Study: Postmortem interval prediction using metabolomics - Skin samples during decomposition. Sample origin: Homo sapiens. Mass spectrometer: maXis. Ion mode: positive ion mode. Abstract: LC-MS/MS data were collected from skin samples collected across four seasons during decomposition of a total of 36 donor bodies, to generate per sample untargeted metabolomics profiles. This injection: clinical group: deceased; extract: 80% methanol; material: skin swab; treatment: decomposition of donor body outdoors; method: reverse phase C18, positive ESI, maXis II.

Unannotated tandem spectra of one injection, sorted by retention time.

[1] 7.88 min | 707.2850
strong (>30%): 365.1369 366.1415
medium (5-30%): 317.2043 323.1970 337.0198 337.1096 365.0386 440.2589 541.4879 542.4415 704.3232 705.4199 705.4838 705.5190

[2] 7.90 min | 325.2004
strong (>30%): 325.1963
medium (5-30%): 125.1334 213.1959 214.1946 230.0106 236.2001 255.2429 323.1385 323.1698
weak (<5%): 145.1848

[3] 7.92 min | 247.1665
strong (>30%): 124.0914 247.1627
medium (5-30%): 124.0338 183.0501 210.1661 227.1336

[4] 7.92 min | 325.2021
strong (>30%): 97.1072 323.1576 323.2552
medium (5-30%): 221.1867

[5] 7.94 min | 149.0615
strong (>30%): 77.0363 105.0315 117.9544 135.1286

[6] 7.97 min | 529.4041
strong (>30%): 95.0838 109.0965 199.1336 213.0697 217.1028 241.2356 264.1130 269.2051 311.1779 337.1021 369.2409 526.4000 527.3392 527.3867

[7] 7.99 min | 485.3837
strong (>30%): 485.3789
medium (5-30%): 109.1083 139.1519 189.0566 199.1419 283.1915 483.3315
weak (<5%): 121.0983 233.1374 257.1662 293.2624 319.2374 407.3681 438.3343

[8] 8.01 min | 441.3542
strong (>30%): 441.3554
medium (5-30%): 95.0882 123.0975 173.0894 201.1216 243.1373 243.1704 265.2274 285.2030 425.2099 425.3331 426.3338 439.3279 439.8435

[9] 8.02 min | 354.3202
strong (>30%): 99.0434 331.3094 332.2892 354.3222
medium (5-30%): 109.1019 131.0926 147.0759 172.9759 199.0070 216.1700 223.0479 259.2051 313.2742 352.1199

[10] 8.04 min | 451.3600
strong (>30%): 95.0897 97.0685 107.0848 109.0697 185.1251 187.1458 189.1536 201.1692 203.1820 241.1967 254.2491 332.2990 449.3129 449.3706

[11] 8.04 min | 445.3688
strong (>30%): 97.0616 101.0657 171.1081 187.1304 188.1230 245.1677 302.2919 425.2339 425.3383 426.7012 427.3498 443.2784 443.3384 443.3762

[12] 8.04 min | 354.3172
strong (>30%): 197.0789 253.2923 331.3063 332.3104
medium (5-30%): 139.1329 156.0065 183.1565 208.0532 223.0585 263.2024 282.2207 331.2711 333.3189 352.2454

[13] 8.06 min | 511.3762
strong (>30%): 189.1606 203.1617 203.1836 229.1775 338.2163 451.3641 453.3683 509.3836
medium (5-30%): 191.1702 244.1588 249.1805 294.2084 311.1629 423.2902

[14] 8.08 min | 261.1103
strong (>30%): 261.1063
medium (5-30%): 113.0667
weak (<5%): 149.1011

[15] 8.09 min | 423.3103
strong (>30%): 423.3057
medium (5-30%): 89.0618 93.0716 95.0835 125.1060 133.0932 149.1278 177.1178 180.9794 305.1975 421.2429 421.3182
weak (<5%): 175.1473 201.1707

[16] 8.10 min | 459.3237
strong (>30%): 459.3268
medium (5-30%): 179.1041 243.2200 439.3557 457.2451 457.3787
weak (<5%): 121.1058 199.1214 203.1768 241.1959 289.2236 429.2427 441.3733 456.3688

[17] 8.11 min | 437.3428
strong (>30%): 437.3415
medium (5-30%): 161.1339 167.1415 175.1517 185.1149 189.0461 191.1803 199.1560 203.1752 213.1376 395.2832 395.3602 435.2769 435.3292

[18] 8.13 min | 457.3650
strong (>30%): 107.0893 133.1018 155.1126 176.1460 231.1738 234.0859 257.2251 325.2298 342.2781 393.3548 411.3491 439.3541 440.3553 441.3670

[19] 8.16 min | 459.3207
strong (>30%): 459.3219
medium (5-30%): 119.0900 163.1245 173.0997 173.1201 199.1743 223.8965 321.2948 337.1149 421.3704 423.3590 440.2909 457.3036 457.3665

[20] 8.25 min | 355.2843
strong (>30%): 99.0644 331.3058 333.2715 337.3388 349.3116
medium (5-30%): 98.1074 131.0861 165.0901 185.1101 190.1293 228.1538 332.3074 339.2347 350.3230

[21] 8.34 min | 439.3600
strong (>30%): 439.3630
medium (5-30%): 121.1102 133.0995 147.1167 191.1869 217.1921 229.1152 231.1555 233.1794 273.2171 281.1982 395.3032 421.3515 437.4028

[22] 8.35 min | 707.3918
strong (>30%): 365.1401 707.4022
medium (5-30%): 153.0350 173.1308 204.1278 211.1660 233.1720 245.2037 261.1080 309.2316 366.1389 477.1812 686.4949 705.4578

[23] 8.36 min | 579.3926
strong (>30%): 579.3873
medium (5-30%): 129.0507 183.1222 197.0862 233.0880 263.2336 281.2495 299.2559 383.3190 435.2708 562.4832 577.4023
weak (<5%): 300.2579 366.1475

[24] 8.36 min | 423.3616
strong (>30%): 107.0846 123.0798 126.1294 135.1072 163.1132 179.1493 191.1505 191.1778 193.2054 205.1900 217.2066 231.2165 271.2391 421.3127

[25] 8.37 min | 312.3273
strong (>30%): 312.3319
medium (5-30%): 163.0802
weak (<5%): 95.0807 102.0852 173.1761 231.7970 248.0073 251.0257 310.2863

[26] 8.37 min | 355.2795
strong (>30%): 177.1654 230.1450 295.3039 311.3645 312.3041 312.3175 313.3122 314.3209 331.2147 331.3105 353.2989
medium (5-30%): 313.3452

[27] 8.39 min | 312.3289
strong (>30%): 312.3294
medium (5-30%): 149.0515 183.1422 186.1545 199.9408 201.1675 265.1296 294.9619

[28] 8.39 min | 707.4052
strong (>30%): 337.1044 365.1357
medium (5-30%): 117.0931 338.1168 366.1347 393.2889 438.2163 577.2227 651.3357 652.3293
weak (<5%): 337.1541 413.2697 577.2596 605.3110

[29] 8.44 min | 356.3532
strong (>30%): 356.3581
medium (5-30%): 97.1074 111.1169 121.0723 198.1943 257.1949 263.0455 283.2760 338.3210 339.3398 354.0797

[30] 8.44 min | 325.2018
strong (>30%): 127.0777 200.1590 205.1356 269.1438 285.2785 323.1194
medium (5-30%): 173.1315 323.1655

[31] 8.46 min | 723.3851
strong (>30%): 109.1005 208.9838 337.1121 611.2964 667.3073 721.3813 721.4354
medium (5-30%): 345.1372 465.2101 468.3438 505.3399 509.2096 668.2526 668.3447

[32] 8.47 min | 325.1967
strong (>30%): 105.0739 113.0524 193.1992 209.1907 216.0988 269.0921 323.2347 323.2837 323.3295
medium (5-30%): 291.1890

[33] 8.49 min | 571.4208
strong (>30%): 227.1311 383.3183 427.3053 553.4072
medium (5-30%): 183.1775 189.1147 337.0783 371.2266 383.2646 384.3196 428.3142 553.4480 554.4214 569.4370

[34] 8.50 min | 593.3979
strong (>30%): 593.4060
medium (5-30%): 189.1137 211.0950 405.3528 449.2894 577.4634 591.3918 591.4526
weak (<5%): 89.0512 179.1848 183.1294 220.2174 281.1826 393.1966

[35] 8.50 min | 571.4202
strong (>30%): 227.1324 337.1147 371.2516 383.3220 427.3100 553.4136
medium (5-30%): 127.0924 175.1138 183.1672 283.2687 365.1360 372.2476 384.3210 569.4258

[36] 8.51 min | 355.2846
strong (>30%): 355.2836
medium (5-30%): 222.0600 301.1496 301.2215 353.2809

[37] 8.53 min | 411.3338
strong (>30%): 135.1182 161.1282 163.1519 164.1563 184.1668 191.1656 217.2075 219.2111 227.1820 241.1858 252.1925 257.1259 299.2740 393.3304

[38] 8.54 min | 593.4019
strong (>30%): 101.0947 211.0866 247.1806 251.1257 254.8698 266.2256 272.1573 275.1689 278.1228 371.2260 393.2073 401.3496 493.3456 560.4835

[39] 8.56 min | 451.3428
strong (>30%): 451.3421
medium (5-30%): 101.0471 279.1953 297.2671 406.2777 407.3995 418.3920 432.3712 436.3735 449.1759 449.3416
weak (<5%): 259.9296 298.3202 335.9208

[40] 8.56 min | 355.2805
strong (>30%): 355.2830
medium (5-30%): 163.0744 169.1294 211.2051 230.1485 279.2285 335.3427 353.2427

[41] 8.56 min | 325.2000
strong (>30%): 256.2164 305.1921 323.3274
medium (5-30%): 289.3112

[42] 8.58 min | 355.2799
strong (>30%): 355.2810
medium (5-30%): 140.1550 222.0472 223.0589 353.1896 353.2931 353.3179
weak (<5%): 353.2420

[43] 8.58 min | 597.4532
strong (>30%): 423.3620 424.3678
medium (5-30%): 121.0661 195.1342 219.1646 220.1748 227.1193 279.2245 285.2191 297.2471 411.3592 425.3640 594.4252 595.3871

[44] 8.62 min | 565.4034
strong (>30%): 565.4074
medium (5-30%): 87.0467 97.1027 127.1174 178.0889 183.1004 183.1720 195.1108 247.2238 295.2144 383.2987 419.2685 562.4081 563.3950

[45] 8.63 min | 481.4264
strong (>30%): 95.0860 123.1216 151.1257 161.1308 179.1412 245.2233 272.1564 281.2065 299.1440 306.3126 319.3127 349.1354 437.3361 439.3676

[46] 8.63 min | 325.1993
strong (>30%): 325.1965
medium (5-30%): 165.1262 228.2283 269.1171 280.2005 305.2243

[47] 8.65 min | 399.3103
strong (>30%): 165.0811 243.2122 249.1663 259.2472 260.2081 302.2699 315.2874 339.0963 351.7986 353.3321 379.3592 382.4047 397.1988 397.3227

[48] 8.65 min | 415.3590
strong (>30%): 109.1040 119.0874 177.1250 201.1597 244.2084 257.1826 257.2118 261.2618 273.0955 385.3306 394.2965 395.3627 413.3006 413.3754

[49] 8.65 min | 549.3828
strong (>30%): 549.3797
medium (5-30%): 86.8912 135.1195 159.1159 189.1155 199.1730 233.0838 294.2231 337.1092 361.1131 383.3238 513.4334 547.3369 547.4291

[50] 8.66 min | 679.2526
strong (>30%): 337.1023 365.1357
medium (5-30%): 338.1105 366.1396
weak (<5%): 171.1386 199.1641 227.2026 255.2292 367.1331 493.4290 663.4787 677.4060 677.4686 677.5142

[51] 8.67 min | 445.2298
strong (>30%): 173.0910 179.0917 185.1259 191.1707 298.2446 389.1310 393.2910 411.3687 429.3389 430.4021 443.2795 443.3222 443.3507 443.3949

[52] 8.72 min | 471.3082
strong (>30%): 125.1343 186.1552 205.1595 211.1535 233.0807 239.1796 241.1910 261.1125 323.3369 411.3417 413.3991 427.3285 469.2826 469.3499

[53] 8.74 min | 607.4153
strong (>30%): 423.3613 607.4064
medium (5-30%): 189.0891 197.0799 227.1334 257.2122 267.1605 399.3065 411.3636 423.2562 571.4955 605.2787 605.3895 605.4427

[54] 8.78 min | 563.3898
strong (>30%): 383.3161 563.3891
medium (5-30%): 173.1286 181.0857 212.1671 237.1008 249.1237 257.2468 277.1742 308.2273 327.1679 349.2874 363.2126 561.4052

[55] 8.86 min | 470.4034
strong (>30%): 411.3546 429.3682 430.3741
medium (5-30%): 97.0674 119.0821 157.1090 215.1446 271.2086 431.3713 447.4044 448.3815 467.3203 468.2642 468.3893

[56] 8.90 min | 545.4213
strong (>30%): 261.1476 337.0945 337.1104
medium (5-30%): 163.0796 171.1437 199.1887 234.9895 261.0773 261.1100 262.1427 338.0783 385.2199 497.2420 545.4142

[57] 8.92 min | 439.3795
strong (>30%): 439.3784
medium (5-30%): 95.0889 102.0897 111.1051 130.0569 183.1700 189.1612 216.1583 223.0996 281.2929 402.2401 424.3928 437.1731 437.3952

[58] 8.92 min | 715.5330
strong (>30%): 715.5319
medium (5-30%): 713.5136
weak (<5%): 100.1060 159.0486 164.0835 216.0988 224.1265 228.1825 411.3993 479.3500 711.5889 712.5663 713.4632 713.5640

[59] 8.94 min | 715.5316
strong (>30%): 715.5298
medium (5-30%): 227.1900 233.1756 712.5441 713.5497
weak (<5%): 99.0445 124.0911 177.0601 197.0990 228.2051 421.3484 455.2879 609.4240 680.3546

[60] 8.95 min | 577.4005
strong (>30%): 127.1089 233.0553 261.0898 276.1557 277.2092 303.2345 310.3240 319.1858 321.1895 337.0664 337.1068 365.1325 383.2844 415.3876

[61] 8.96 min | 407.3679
strong (>30%): 203.1800 407.3620
medium (5-30%): 95.0897 97.0970 121.0996 133.0984 147.1172 161.1241 177.1686 191.1818 204.1812 218.1911 243.1952 310.2615

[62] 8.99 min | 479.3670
strong (>30%): 479.3724
medium (5-30%): 95.0771 167.0971 183.1012 193.1554 197.1560 257.2107 267.0392 283.1685 337.0911 433.3680 445.3016 476.3635 476.4688

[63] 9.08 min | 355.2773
strong (>30%): 108.0905 128.0824 212.2102 279.2486 295.2278 321.2156
medium (5-30%): 105.0653 222.0314

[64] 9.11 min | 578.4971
strong (>30%): 227.1985 228.2078 337.0941 578.5007
medium (5-30%): 107.0449 171.1497 195.1568 200.1665 259.1996 265.1365 277.2018 295.2165 366.1198 576.4512

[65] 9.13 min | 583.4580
strong (>30%): 581.4087 583.4564
medium (5-30%): 109.1066 165.0957 191.1861 193.1996 195.0935 241.1903 280.1876 323.2450 355.2579 397.2758 411.3392 414.4024

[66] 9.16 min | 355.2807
strong (>30%): 355.2786
medium (5-30%): 222.0516 234.1993 261.1205 271.2391 308.2767 353.2433 353.2776

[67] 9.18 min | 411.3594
strong (>30%): 411.3533
medium (5-30%): 95.0849 157.1046 237.1145 271.1766 289.2867 330.2525 336.0758 355.1859 377.2421 392.3984 409.0967 409.3474 409.3792

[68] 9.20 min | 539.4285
strong (>30%): 539.4336
medium (5-30%): 101.0621 149.0870 175.1106 210.1955 211.1341 281.2816 282.2783 283.2683 337.0979 436.3702 524.4709 537.4235 537.5169

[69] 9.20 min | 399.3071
strong (>30%): 399.3123
medium (5-30%): 95.0821 155.1837 163.1589 214.1379 226.1455 233.1029 303.2767 337.0958 379.3207 397.3633
weak (<5%): 135.1120 164.2139 394.9815

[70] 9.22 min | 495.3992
strong (>30%): 495.4031
weak (<5%): 165.0827 195.1314 207.2115 298.2854 311.2775 320.7728 361.2998 460.4678 478.3593 489.8109 493.2164 493.3750 493.4392

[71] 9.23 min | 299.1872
strong (>30%): 299.1888
medium (5-30%): 81.0719 111.0853 161.1294 177.1012 207.2115 240.1676
weak (<5%): 255.2763

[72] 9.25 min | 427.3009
strong (>30%): 85.1030 113.1026 123.1193 161.1287 189.1153 191.1778 201.1543 207.1791 215.1879 217.1889 250.1535 329.2905 409.3841 425.3659

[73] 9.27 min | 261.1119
strong (>30%): 261.1152
weak (<5%): 229.8994

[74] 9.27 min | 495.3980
strong (>30%): 495.4005
medium (5-30%): 169.1850 239.1058 314.7877 318.8048 395.0794 492.4354 493.4321
weak (<5%): 285.8129 288.8454

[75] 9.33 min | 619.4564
strong (>30%): 619.4642
medium (5-30%): 165.1638 175.1178 237.1466 277.2066 305.1917 306.1717 317.2400 337.0428 365.1372 383.0403 399.3249 413.3426 539.9802

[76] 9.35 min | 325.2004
strong (>30%): 325.1971
medium (5-30%): 243.8956 261.8456 323.1263

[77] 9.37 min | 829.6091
strong (>30%): 829.5986
medium (5-30%): 117.0947 175.1335 176.1331 215.1405 243.1613 256.2374 309.2855 371.2435 602.4178 825.6672 826.6280 827.6075 827.6616

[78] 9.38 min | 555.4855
strong (>30%): 299.2505 537.4943 553.4470
medium (5-30%): 155.1098 165.1284 175.1026 185.1550 263.2338 275.2641 300.2776 369.2206 520.4338 537.4532 538.4907

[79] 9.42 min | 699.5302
strong (>30%): 699.5341
medium (5-30%): 87.0452 115.0734 117.0912 213.1169 279.2256 309.2870 310.2752 323.2749 415.3165 441.3312 679.6012 696.5561 697.5566

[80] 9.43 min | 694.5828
strong (>30%): 227.1978 255.2336 694.5868
medium (5-30%): 199.1571 238.1740 256.2315 287.2470 315.2637 324.9441 341.2078 379.1732 546.3530 691.4745 692.5892

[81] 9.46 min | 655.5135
strong (>30%): 655.5112
medium (5-30%): 337.1068 338.1082
weak (<5%): 95.0819 111.0845 203.1324 227.2000 230.1450 309.1803 324.2760 427.3123 598.5660 653.5070 653.5444

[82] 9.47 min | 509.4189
strong (>30%): 509.4208
medium (5-30%): 127.1456 172.1288 254.1812 309.1972 383.3016 441.3004 495.4233 506.4541
weak (<5%): 281.7879

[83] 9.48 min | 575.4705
strong (>30%): 233.0893 281.2372 311.2536 319.2232 320.2332 337.0965 366.1044 366.1257 573.4520
medium (5-30%): 261.0833 261.0998 309.2136 320.1911 337.0573

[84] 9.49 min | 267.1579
strong (>30%): 267.1577
medium (5-30%): 197.0832 249.1191

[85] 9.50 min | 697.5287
strong (>30%): 697.5219
medium (5-30%): 413.2932
weak (<5%): 114.0703 255.2347 256.2045 307.2675 398.2405 462.2995 469.1868 677.5624 678.6418 679.5061 694.5430 695.4979

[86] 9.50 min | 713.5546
strong (>30%): 117.0921 233.1770 713.5512
medium (5-30%): 81.0224 97.0703 115.0771 175.1346 291.2281 447.2568 447.2977 505.3107 563.3892 564.3745 679.4595

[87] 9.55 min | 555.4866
strong (>30%): 253.2479 263.2315 281.2438 282.2589 299.2702 372.0921 537.4938
medium (5-30%): 97.0998 155.0829 189.1729 239.2016 263.1876 299.2238 488.9711

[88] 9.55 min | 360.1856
strong (>30%): 163.0752
medium (5-30%): 163.0530 164.0830 264.2541 295.1958 343.1483 344.1866
weak (<5%): 105.0334

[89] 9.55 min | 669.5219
strong (>30%): 669.5247
medium (5-30%): 227.1284 287.1548 339.3273 343.2138 365.1324 370.3611 427.2935 666.5927 667.5492
weak (<5%): 147.1130 299.2334 356.1629 454.2812

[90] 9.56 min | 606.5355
strong (>30%): 135.0823 227.2030 255.2271 365.1159 603.3915
medium (5-30%): 81.0679 199.1600 199.1797 227.1672 228.2029 290.9673 319.1580 589.5150 603.4985

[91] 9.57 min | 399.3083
strong (>30%): 399.3122
medium (5-30%): 85.0778 149.0764 155.1392 163.1373 193.1955 201.1545 261.2740 275.2664 314.3058 337.1151 370.1907 383.2592 397.3928
